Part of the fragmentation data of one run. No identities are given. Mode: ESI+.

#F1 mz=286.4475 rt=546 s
strong (>30%): 284.293
medium (5-30%): 111.109 172.138 248.238 268.290
weak (<5%): 137.133 176.108 236.205 236.875 284.135 284.236

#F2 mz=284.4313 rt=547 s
strong (>30%): 95.984 97.065 102.092 111.116 123.116 125.133 170.098 170.152 191.179 195.166 247.240 248.243 264.177 265.250

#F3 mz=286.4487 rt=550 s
strong (>30%): 139.050 221.932 267.222 284.290
medium (5-30%): 214.814 220.931 221.976 229.887 247.239 267.128 268.254 268.296

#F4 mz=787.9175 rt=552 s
strong (>30%): 121.097 163.203 226.948 308.888 335.263 419.234 457.319 463.261 488.359 570.425 609.451 611.460 654.557 678.039

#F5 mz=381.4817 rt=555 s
strong (>30%): 109.101 365.343
medium (5-30%): 127.110 155.084 178.955 199.026 205.848 306.271 329.226 345.691 348.727 361.707 379.172 379.323

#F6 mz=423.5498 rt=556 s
strong (>30%): 180.088 265.118 288.919 295.191 299.184 331.171 349.274 354.259 357.153 372.214 394.093 403.283 421.225 421.734

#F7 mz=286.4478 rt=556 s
strong (>30%): 75.963 152.080 219.189 284.296

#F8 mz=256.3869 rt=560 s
strong (>30%): 78.947 97.100 215.894 231.903 238.248
medium (5-30%): 109.104 163.145 207.172 213.779 225.243 225.823 239.251 241.154 243.049

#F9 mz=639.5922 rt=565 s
strong (>30%): 407.219 465.226 466.235 503.245 507.274 508.278 535.267 536.274 537.250 552.270 561.256 622.279
medium (5-30%): 509.284 579.262

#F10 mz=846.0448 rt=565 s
strong (>30%): 148.936 226.948 243.942 272.242 288.924 362.923 363.287 391.145 446.184 494.889 641.767 707.047 712.172 774.524

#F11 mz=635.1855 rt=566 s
strong (>30%): 226.951 362.925 430.911 465.227 466.241 476.255 498.894 503.237 535.265 552.274 579.259 621.276 631.444 633.410

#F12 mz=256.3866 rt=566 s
strong (>30%): 126.123 145.993 167.129 211.204 213.914 228.054 237.184 246.117 254.167

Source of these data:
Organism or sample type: Cyanobacteria
MS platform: maXis
Study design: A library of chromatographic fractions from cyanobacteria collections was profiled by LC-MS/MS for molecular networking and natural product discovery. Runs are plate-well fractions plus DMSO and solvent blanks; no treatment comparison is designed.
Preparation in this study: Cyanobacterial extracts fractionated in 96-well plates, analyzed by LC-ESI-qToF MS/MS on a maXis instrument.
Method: LC-ESI-qToF MS/MS, maXis
Project: Cyanobacteria
Repository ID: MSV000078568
